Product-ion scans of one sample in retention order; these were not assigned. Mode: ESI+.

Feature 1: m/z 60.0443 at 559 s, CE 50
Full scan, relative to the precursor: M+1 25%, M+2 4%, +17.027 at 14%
peak 42.0338 I=0.021; peak 42.4495 I=0.010; peak 42.9548 I=0.011; peak 43.0178 I=0.333; peak 60.0443 I=1.000

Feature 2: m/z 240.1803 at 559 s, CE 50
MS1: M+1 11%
peak 54.7347 I=0.811; peak 69.4182 I=1.000; peak 70.4834 I=0.757; peak 77.0114 I=0.893; peak 101.0088 I=0.858
peak 126.4483 I=0.929; peak 139.4019 I=0.804

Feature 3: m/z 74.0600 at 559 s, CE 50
peak 46.0651 I=1.000; peak 74.0603 I=0.058

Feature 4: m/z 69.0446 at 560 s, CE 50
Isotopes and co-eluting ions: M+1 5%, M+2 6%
peak 40.9455 I=0.108; peak 44.3270 I=0.089; peak 51.0654 I=0.094; peak 69.0447 I=1.000

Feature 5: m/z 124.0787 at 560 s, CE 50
peak 59.0596 I=1.000; peak 77.0700 I=0.680; peak 83.0605 I=0.679; peak 124.0762 I=0.503

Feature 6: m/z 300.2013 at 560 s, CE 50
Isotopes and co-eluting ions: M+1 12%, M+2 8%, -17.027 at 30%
peak 52.0172 I=0.872; peak 55.5132 I=0.826; peak 74.9496 I=0.908; peak 95.6408 I=0.988; peak 110.3007 I=0.847
peak 141.2304 I=1.000; peak 210.9845 I=0.837

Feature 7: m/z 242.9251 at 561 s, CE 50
peak 51.6724 I=0.975; peak 85.5854 I=1.000; peak 107.4592 I=0.893; peak 194.4839 I=0.884

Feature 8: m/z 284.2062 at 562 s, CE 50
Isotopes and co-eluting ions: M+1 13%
peak 58.6007 I=1.000; peak 59.5576 I=0.880; peak 59.9803 I=0.900; peak 60.5610 I=0.847; peak 63.1480 I=0.896
peak 69.3516 I=0.754; peak 100.4855 I=0.836; peak 117.4716 I=0.923; peak 157.5362 I=0.800

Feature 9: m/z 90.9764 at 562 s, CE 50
peak 40.4703 I=0.917; peak 70.2397 I=0.977; peak 81.3108 I=1.000

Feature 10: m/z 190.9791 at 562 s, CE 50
peak 47.8465 I=0.685; peak 50.1946 I=0.680; peak 57.0979 I=0.729; peak 62.1262 I=0.649; peak 67.6762 I=0.774
peak 105.9634 I=1.000; peak 124.9283 I=0.843; peak 129.3354 I=0.582; peak 167.2225 I=0.793

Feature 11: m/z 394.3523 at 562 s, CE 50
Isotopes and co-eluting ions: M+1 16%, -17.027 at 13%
peak 51.8819 I=0.823; peak 106.6505 I=1.000; peak 144.8460 I=0.982; peak 193.4567 I=0.886; peak 194.0292 I=0.920

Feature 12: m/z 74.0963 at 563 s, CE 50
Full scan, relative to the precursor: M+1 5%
peak 46.0650 I=0.101; peak 74.0963 I=1.000

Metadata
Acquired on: Thermo Orbitrap Exploris 240
This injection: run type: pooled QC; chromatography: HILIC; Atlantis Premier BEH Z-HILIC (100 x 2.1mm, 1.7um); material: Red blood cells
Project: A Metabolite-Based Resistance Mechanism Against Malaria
